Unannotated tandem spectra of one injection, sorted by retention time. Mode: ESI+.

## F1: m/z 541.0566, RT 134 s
over 30%: 271.034, 156.014
10 to 30%: 272.035
up to 10%: 273.033, 157.014, 507.312, 313.915, 451.727, 158.010, 477.121, 212.175, 405.194, 126.062, 200.133, 401.220, 416.948, 476.581, 399.192, 406.037, 144.066, 159.001, 326.999

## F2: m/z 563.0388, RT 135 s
over 30%: 293.017
10 to 30%: 294.015, 271.037, 313.019, 292.974
up to 10%: 399.008, 295.111, 419.014, 344.167, 534.417, 472.510, 383.983, 311.030, 380.166, 479.732, 432.325, 322.954, 388.954, 427.093, 527.067, 463.172, 344.984

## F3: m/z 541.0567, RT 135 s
over 30%: 271.031, 156.011
10 to 30%: 272.035, 273.023, 363.008, 126.043, 327.177, 338.216, 323.973
up to 10%: 174.991, 345.988, 470.221, 246.948, 298.097, 487.134, 505.088, 183.003, 416.346, 184.957, 287.948, 344.359, 433.061

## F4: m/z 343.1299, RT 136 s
over 30%: 343.133
10 to 30%: 116.075, 163.079, 179.006, 330.806
up to 10%: 155.077, 195.975, 98.975, 253.994, 304.944, 313.214, 335.857, 220.022, 319.018, 213.068, 213.973, 229.104, 236.982, 285.158, 242.040, 271.036, 306.369

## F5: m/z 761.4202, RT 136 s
over 30%: 761.415
10 to 30%: 314.174, 252.136, 420.253, 126.054, 628.403, 217.106, 138.056, 140.066, 596.460, 266.187
up to 10%: 587.055, 164.902, 399.065, 453.208, 546.636, 607.721, 433.916, 294.183, 460.929, 314.141, 163.064

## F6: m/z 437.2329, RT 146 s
over 30%: 437.237
up to 10%: 110.073, 347.235, 173.128, 204.894, 315.173, 276.042, 397.016, 409.177, 300.168, 340.871, 362.009, 183.146, 252.960, 355.197, 169.102, 171.113, 237.003, 240.061, 247.075, 294.947, 370.885

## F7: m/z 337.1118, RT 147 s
over 30%: 86.095, 156.091, 275.940, 183.013, 297.163, 309.837, 335.175, 89.058, 169.101, 114.032, 218.058, 230.905, 261.091, 294.063, 280.933, 335.223, 281.208, 311.669, 317.005, 91.058, 258.884

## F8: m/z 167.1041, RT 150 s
over 30%: 167.105, 84.961
10 to 30%: 102.970, 125.988, 162.010
up to 10%: 143.996, 124.085, 161.984, 120.980, 101.959, 149.024, 126.989, 145.998, 138.985, 149.003, 147.980

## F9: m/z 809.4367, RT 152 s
over 30%: 809.437, 367.197, 215.138
10 to 30%: 199.107, 581.328, 383.233, 168.060, 313.186, 644.010, 204.089, 582.337, 169.097, 201.118, 385.231, 585.174, 641.979, 806.380
up to 10%: 482.676, 229.130, 595.320, 497.159, 746.137

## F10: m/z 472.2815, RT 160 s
over 30%: 472.285
10 to 30%: 236.130, 137.061, 206.117, 306.214, 382.087
up to 10%: 309.095, 319.927, 390.966, 212.060, 235.140, 422.438, 207.118, 337.853, 198.013, 277.200, 370.087, 395.179, 99.984, 114.919, 254.196, 382.908

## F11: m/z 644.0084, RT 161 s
over 30%: 644.009
10 to 30%: 510.070, 558.323, 289.999, 355.354, 130.062, 213.122, 351.240, 549.048
up to 10%: 441.209, 498.689, 97.028, 327.964, 280.029, 315.993, 502.996, 577.077, 348.022, 483.747, 495.865, 498.192, 541.978

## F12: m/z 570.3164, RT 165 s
over 30%: 570.317
10 to 30%: 349.277, 206.117, 162.057, 511.956, 378.917, 243.164, 518.188, 169.133, 207.120, 549.631, 563.325, 371.171, 522.973, 492.589, 202.983, 434.270, 446.681, 480.215, 436.958, 541.910
up to 10%: 290.135

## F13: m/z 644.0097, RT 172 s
over 30%: 644.012
10 to 30%: 590.844, 448.328
up to 10%: 144.068, 215.020, 541.807, 384.989, 403.078, 224.057, 265.086, 269.016, 461.206, 482.941, 504.833, 534.953, 251.040, 307.183, 505.553, 614.356, 642.265, 268.850, 367.191

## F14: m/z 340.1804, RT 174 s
over 30%: 340.178
10 to 30%: 338.109, 324.113, 182.088, 163.041, 163.062, 218.033, 230.926, 267.886, 237.003, 275.024, 321.210
up to 10%: 308.899, 250.980, 219.101, 185.019, 271.191, 162.994, 209.060, 227.097, 170.059, 190.864

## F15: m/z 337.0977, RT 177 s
over 30%: 169.093, 256.108, 262.072, 273.098, 154.944, 274.884, 86.096, 296.888, 219.032, 229.020, 164.031, 262.155, 296.154, 313.931, 303.155, 129.064, 202.951, 250.975, 194.980, 209.922, 300.940, 326.080

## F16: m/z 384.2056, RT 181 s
over 30%: 384.207, 205.133
up to 10%: 156.138, 184.155, 119.091, 229.091, 307.949, 381.199, 272.169, 284.120, 355.859, 138.058, 184.088, 332.096, 368.181, 179.117, 257.089, 330.163, 178.117, 241.069, 311.974, 319.027

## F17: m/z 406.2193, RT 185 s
over 30%: 406.218
up to 10%: 177.111, 99.991, 276.995, 299.177, 341.130, 217.118, 364.048, 188.124, 363.381, 146.993, 347.095, 355.234, 255.159, 372.028, 166.094, 163.077, 237.009, 197.128, 395.228, 193.039, 313.153

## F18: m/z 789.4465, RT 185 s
over 30%: 789.453
10 to 30%: 785.488, 511.772, 644.017, 642.958, 459.508
up to 10%: 338.060, 560.215, 597.732, 614.218, 615.364, 729.425, 205.124, 387.246, 664.611, 260.940, 545.865, 187.097, 228.035, 339.014, 576.505, 602.021

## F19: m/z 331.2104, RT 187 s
over 30%: 331.209
10 to 30%: 329.191
up to 10%: 149.059, 141.127, 180.056, 224.990, 165.006, 234.995, 303.892, 256.979, 329.103, 211.149, 270.879, 274.933, 314.938, 106.076, 185.945, 262.123, 217.059, 285.993, 318.004, 169.126

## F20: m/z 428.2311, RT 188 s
over 30%: 428.231, 166.091
10 to 30%: 425.725, 210.118, 133.087, 317.033, 189.104, 284.051, 424.668, 133.103, 251.903, 261.863, 248.099
up to 10%: 268.929, 349.185, 390.374, 413.765, 151.976, 324.021, 232.135, 284.942, 311.166

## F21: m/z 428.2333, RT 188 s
over 30%: 428.234
10 to 30%: 361.976, 282.976, 417.250
up to 10%: 165.101, 178.121, 425.726, 152.052, 210.118, 325.932, 351.166, 359.320, 426.235, 233.131, 304.031, 308.078, 397.926, 410.098, 353.968, 426.195, 136.918, 234.080

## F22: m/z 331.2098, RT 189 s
over 30%: 331.209
10 to 30%: 329.196
up to 10%: 84.084, 149.058, 313.009, 107.079, 150.066, 271.039, 276.135, 323.153, 197.076, 313.284, 329.137, 85.093, 245.945, 271.968, 260.028, 169.015, 327.187, 186.031, 123.116, 191.077

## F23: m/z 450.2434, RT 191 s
over 30%: 450.246
up to 10%: 89.062, 232.141, 144.079, 447.236, 447.739, 163.103, 439.766, 439.255, 133.086, 325.240, 425.058, 307.109, 356.965, 225.056, 99.990, 302.146, 379.137, 81.034, 262.165, 369.281, 256.145

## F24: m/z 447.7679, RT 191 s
over 30%: 133.087, 89.059, 277.046
10 to 30%: 424.693, 407.054, 179.150, 166.084, 284.072, 195.072, 279.017, 240.118, 286.330, 312.208, 277.089, 412.454, 445.063, 283.188, 293.193, 381.407, 286.908, 110.078, 371.020

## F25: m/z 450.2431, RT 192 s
over 30%: 450.243
up to 10%: 439.268, 133.088, 151.122, 447.755, 166.093, 322.145, 419.052, 382.710, 163.053, 446.220, 97.065, 235.145, 404.668, 404.902, 448.520, 89.055, 128.988, 129.100, 372.364, 448.219, 431.063

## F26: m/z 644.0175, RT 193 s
over 30%: 644.013
10 to 30%: 286.868, 556.186, 510.995, 368.328
up to 10%: 243.028, 178.954, 560.760, 466.264, 556.996, 376.977, 433.149, 594.992, 321.990, 338.882, 126.056, 255.114, 359.907, 468.030, 561.206, 242.188, 576.165

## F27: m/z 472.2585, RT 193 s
over 30%: 472.258
10 to 30%: 469.752
up to 10%: 469.245, 470.281, 89.061, 188.101, 144.071, 133.079, 276.155, 232.129, 203.879, 461.266, 346.852, 461.293, 115.959, 448.229, 210.115, 255.144, 425.093, 129.100, 169.050, 424.096

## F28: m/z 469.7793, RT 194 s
over 30%: 133.089, 461.261, 210.121, 221.138, 274.962, 461.774, 117.997, 432.979, 264.945, 199.126, 368.019, 409.029, 142.943, 441.978, 177.110, 211.125, 219.908, 89.062, 161.057, 339.204, 223.013, 263.078

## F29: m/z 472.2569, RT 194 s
over 30%: 472.259
10 to 30%: 461.274, 425.098, 469.246, 232.125, 469.743, 166.086, 177.115
up to 10%: 461.882, 140.073, 277.034, 177.020, 322.092, 461.772, 188.108, 303.066, 416.731, 97.065, 303.192, 448.980, 144.932, 307.324

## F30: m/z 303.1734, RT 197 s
over 30%: 180.103
10 to 30%: 124.074, 243.107, 244.040, 277.056, 285.127
up to 10%: 258.060, 238.084, 277.029, 181.119, 222.885, 301.124, 225.103, 237.125, 250.934, 171.011, 180.065, 219.092, 261.098, 301.207, 235.068, 267.103

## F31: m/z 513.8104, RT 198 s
over 30%: 133.086, 188.118, 503.319, 505.280, 232.136, 491.223, 513.804, 494.166, 86.097, 351.027, 203.092, 212.102, 233.129, 337.110, 89.064, 126.027, 482.941, 210.123, 80.057, 195.030, 314.049, 413.980

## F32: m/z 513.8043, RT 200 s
over 30%: 133.086, 177.104, 505.283, 89.058
10 to 30%: 511.607, 226.177, 458.115, 232.127, 262.047, 144.080, 479.995, 99.988, 374.923, 495.318, 188.927, 511.827, 120.047, 328.911, 360.004, 402.988, 418.967, 110.070

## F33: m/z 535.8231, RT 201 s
over 30%: 133.086, 144.076, 527.313, 535.827, 389.092, 460.102, 298.055, 117.095, 377.909, 448.169, 102.069, 159.011, 276.159, 188.109, 163.109, 312.350, 416.078, 126.022, 225.049, 474.770, 110.073, 89.055

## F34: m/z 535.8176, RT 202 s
over 30%: 89.058, 133.086, 232.127, 177.114, 210.121, 356.930, 527.803, 534.258, 254.141, 401.090, 484.895, 461.283, 482.995, 527.333, 430.983, 451.927, 158.136, 527.248, 135.080, 171.122, 207.064, 384.922

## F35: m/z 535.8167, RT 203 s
over 30%: 177.116, 124.082, 133.089, 221.138, 502.202
10 to 30%: 459.225, 392.090, 297.100, 302.091, 147.112, 166.091, 433.122, 463.090, 119.088, 127.052, 387.947, 389.125, 528.306, 306.164, 89.055, 436.102, 462.131

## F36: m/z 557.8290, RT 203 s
over 30%: 133.085, 549.819, 557.828, 232.126
10 to 30%: 210.116, 89.062, 549.347, 296.704, 84.080, 205.983, 391.705, 284.195, 177.109, 358.924, 396.735, 122.064, 254.142, 356.937, 481.728, 538.664, 90.065, 400.075

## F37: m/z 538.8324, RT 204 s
over 30%: 133.087, 89.060, 177.112, 221.139
10 to 30%: 155.101, 198.056, 175.098, 134.089, 265.133, 439.033, 133.056, 370.168, 325.049, 164.104, 531.760, 80.056, 350.280, 245.019, 274.894, 275.990, 469.901, 261.035

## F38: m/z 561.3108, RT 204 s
over 30%: 561.318, 133.088, 166.094
10 to 30%: 549.328, 144.077, 551.206, 558.332, 462.274, 549.824, 116.074, 177.110, 394.064, 442.027, 168.093, 523.922, 557.733, 291.833, 298.159, 358.187, 400.860, 536.426, 536.767

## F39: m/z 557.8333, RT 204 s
over 30%: 133.083, 549.321, 435.506, 534.680, 317.030, 520.601, 97.068, 439.732, 274.102, 400.724, 535.771, 403.922, 318.133, 542.167, 240.119, 501.107, 547.586, 159.094, 300.773, 305.155, 446.263, 500.506

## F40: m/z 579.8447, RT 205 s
over 30%: 89.059, 571.842, 571.338, 232.128, 133.087, 134.093, 196.114
10 to 30%: 500.088, 571.155, 141.883, 277.097, 284.186, 516.298, 383.184, 469.903, 103.050, 234.967, 577.378, 419.842, 473.949, 166.091, 171.042

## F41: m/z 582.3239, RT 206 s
over 30%: 582.324
10 to 30%: 579.312
up to 10%: 571.334, 133.086, 89.059, 579.850, 571.835, 232.133, 580.318, 511.992, 579.811, 221.139, 166.092, 565.793, 276.161, 177.110, 572.334, 198.119, 579.765, 579.721, 144.077, 188.103

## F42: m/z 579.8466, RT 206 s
over 30%: 579.846, 177.113, 571.332, 89.060, 571.826, 133.088, 210.119, 254.142
10 to 30%: 232.134, 408.760, 484.903, 527.285, 417.007, 370.717, 509.796, 102.066, 295.089, 532.650, 146.063, 291.213, 402.856, 569.352

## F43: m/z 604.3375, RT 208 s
over 30%: 604.338
10 to 30%: 601.853, 602.361
up to 10%: 89.060, 593.343, 601.330, 133.084, 177.112, 525.738, 594.340, 506.549, 384.405, 474.069, 524.448, 526.540, 188.070, 254.146, 326.799, 158.020, 592.620, 593.273, 551.048

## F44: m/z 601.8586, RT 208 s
over 30%: 133.087, 593.335, 593.840, 188.100, 90.065, 418.693, 563.997, 593.793, 488.796, 136.072, 253.134, 254.148, 256.985, 428.199, 557.021, 233.103, 385.998, 265.031, 298.175, 508.201, 87.045, 283.176

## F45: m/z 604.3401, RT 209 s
over 30%: 604.335
10 to 30%: 133.085, 601.863, 177.113, 602.356, 601.334
up to 10%: 593.342, 221.137, 210.113, 89.056, 504.394, 528.552, 175.102, 582.550, 301.928, 547.273, 242.132, 421.262, 468.231, 456.909, 527.289, 178.104

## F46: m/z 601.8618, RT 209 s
over 30%: 593.355, 133.086, 177.116, 89.058, 571.836, 276.123, 155.067, 232.134, 87.046, 242.022, 243.145, 471.834, 188.108, 277.069, 465.896, 177.082, 412.683, 404.050, 340.003, 326.274, 342.202, 381.660

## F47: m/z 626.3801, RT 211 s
over 30%: 623.035, 624.039, 133.088
10 to 30%: 89.061, 177.112, 221.139, 265.165
up to 10%: 243.152, 622.032, 309.184, 247.932, 221.106, 199.129, 559.029, 624.866, 144.079, 245.934, 102.067, 287.945, 155.109, 175.102, 265.100

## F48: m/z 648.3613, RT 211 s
over 30%: 648.364
10 to 30%: 645.887, 646.391
up to 10%: 645.352, 337.115, 509.922, 645.809, 465.980, 638.372, 464.086, 617.919, 489.393, 133.084, 296.137, 645.716, 532.683, 425.038, 481.415, 582.260, 646.343, 637.393, 249.075

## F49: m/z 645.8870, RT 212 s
over 30%: 644.010, 637.370, 643.906, 645.886, 166.091, 89.060, 637.867, 602.853, 177.117, 379.016, 188.109, 229.156, 307.175, 634.875, 642.717, 493.035, 523.931, 581.916, 643.356, 361.273, 581.649
10 to 30%: 301.126

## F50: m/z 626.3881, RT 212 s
over 30%: 623.037, 624.041
10 to 30%: 177.115, 133.088, 290.932
up to 10%: 155.106, 219.125, 243.170, 228.911, 248.917, 267.938, 283.212, 243.946, 89.060, 558.021, 265.950, 288.957, 287.947, 623.884, 205.977, 234.148, 124.081

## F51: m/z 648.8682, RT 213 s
over 30%: 648.878, 645.896, 89.060, 337.109
10 to 30%: 265.169, 298.177, 177.115, 243.155, 646.896, 133.076, 645.360, 145.023, 234.108, 251.160, 399.071, 542.045, 577.953, 646.591, 276.157, 454.848, 463.470, 205.095

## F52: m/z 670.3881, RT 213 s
over 30%: 670.388
10 to 30%: 667.908, 668.396
up to 10%: 133.089, 232.137, 144.078, 298.177, 659.401, 166.100, 659.889, 331.215, 540.011, 533.310, 594.402, 325.984, 548.658, 663.373, 126.053, 466.824, 456.266, 479.500, 188.107

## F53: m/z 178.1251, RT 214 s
over 30%: 178.123
10 to 30%: 105.033
up to 10%: 126.018, 137.927, 84.960, 149.012, 151.018, 77.040, 174.979, 163.001, 155.977, 159.122, 112.078, 136.936

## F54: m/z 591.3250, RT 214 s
over 30%: 343.170, 591.325
10 to 30%: 344.172
up to 10%: 589.319, 269.132, 133.089, 283.144, 343.102, 514.228, 183.100, 89.061, 168.037, 325.204, 385.885, 426.410, 120.084, 164.073, 483.087, 170.117, 348.206, 466.246, 470.071

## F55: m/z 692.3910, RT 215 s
over 30%: 692.400
10 to 30%: 689.902
up to 10%: 89.059, 690.416, 681.930, 275.207, 541.013, 689.098, 144.084, 398.374, 660.596, 185.056, 286.070, 377.437, 508.609, 537.944, 588.572, 689.374, 689.708, 232.102, 293.105, 130.998

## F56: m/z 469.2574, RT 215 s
over 30%: 469.258, 467.256
10 to 30%: 188.106, 144.077, 89.061, 133.086, 411.681, 466.264
up to 10%: 190.839, 417.390, 126.027, 190.126, 314.118, 466.466, 115.045, 298.207, 404.928, 456.021, 166.095, 221.028, 235.794, 123.077

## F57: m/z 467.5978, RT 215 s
over 30%: 133.088, 210.117, 166.091, 144.080, 221.148, 207.056, 188.109, 381.416, 406.314, 190.095, 444.196, 86.094, 289.144
10 to 30%: 135.008, 226.974, 236.121, 421.997, 177.116, 134.088, 326.144, 199.094, 326.082

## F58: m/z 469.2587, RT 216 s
over 30%: 469.260, 467.255, 89.062, 133.086, 177.111, 102.067
10 to 30%: 409.702, 254.146, 166.092, 232.137, 460.073, 133.046, 243.145, 133.061, 146.059, 277.218, 320.187, 83.048, 117.092, 175.100, 188.105, 283.184

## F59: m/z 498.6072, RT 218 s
over 30%: 498.609, 496.601, 89.060
10 to 30%: 133.089, 496.936, 188.103, 251.083, 166.094, 221.117, 210.117, 254.149
up to 10%: 177.114, 144.077, 491.274, 160.135, 496.079, 491.302, 190.123, 385.187, 202.118, 99.042, 490.248

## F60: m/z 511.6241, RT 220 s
over 30%: 144.078, 210.116, 166.091, 133.083, 463.265, 119.003, 254.145, 192.104, 226.960, 411.907, 499.132, 449.198, 89.065, 177.111
10 to 30%: 188.107, 250.798, 251.081, 204.771, 221.145, 344.908, 221.115, 224.135

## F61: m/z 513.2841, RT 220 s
over 30%: 513.280, 511.275
10 to 30%: 133.088, 177.113, 511.606, 89.060, 510.958, 178.125, 145.084, 298.218, 188.097, 378.929
up to 10%: 511.331, 253.142, 102.070, 207.064, 450.259, 233.137, 406.254, 441.232, 421.818, 238.806

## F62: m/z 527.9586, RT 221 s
over 30%: 527.956, 525.949
10 to 30%: 133.084, 526.281, 89.061, 144.079, 232.124
up to 10%: 177.115, 80.057, 182.062, 188.106, 228.075, 525.331, 221.136, 447.176, 507.297, 185.002, 525.606, 165.076, 207.049, 353.213, 161.127

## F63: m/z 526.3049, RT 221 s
over 30%: 89.059, 188.104, 166.087, 133.087, 232.130, 254.134, 175.088, 338.862, 221.142, 251.079, 331.186, 144.079, 518.159, 177.112, 170.110, 219.102, 509.708, 521.619, 366.117, 283.895, 285.163, 511.614

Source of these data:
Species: Homo sapiens
Mass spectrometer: impact
Clinical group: healthy
Time: day 6
Method: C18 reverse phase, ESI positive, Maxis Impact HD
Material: feces
Extract: ethanol-water (9:1)
Project: Malawi Legume Study
Tags: Stool, metabolomics
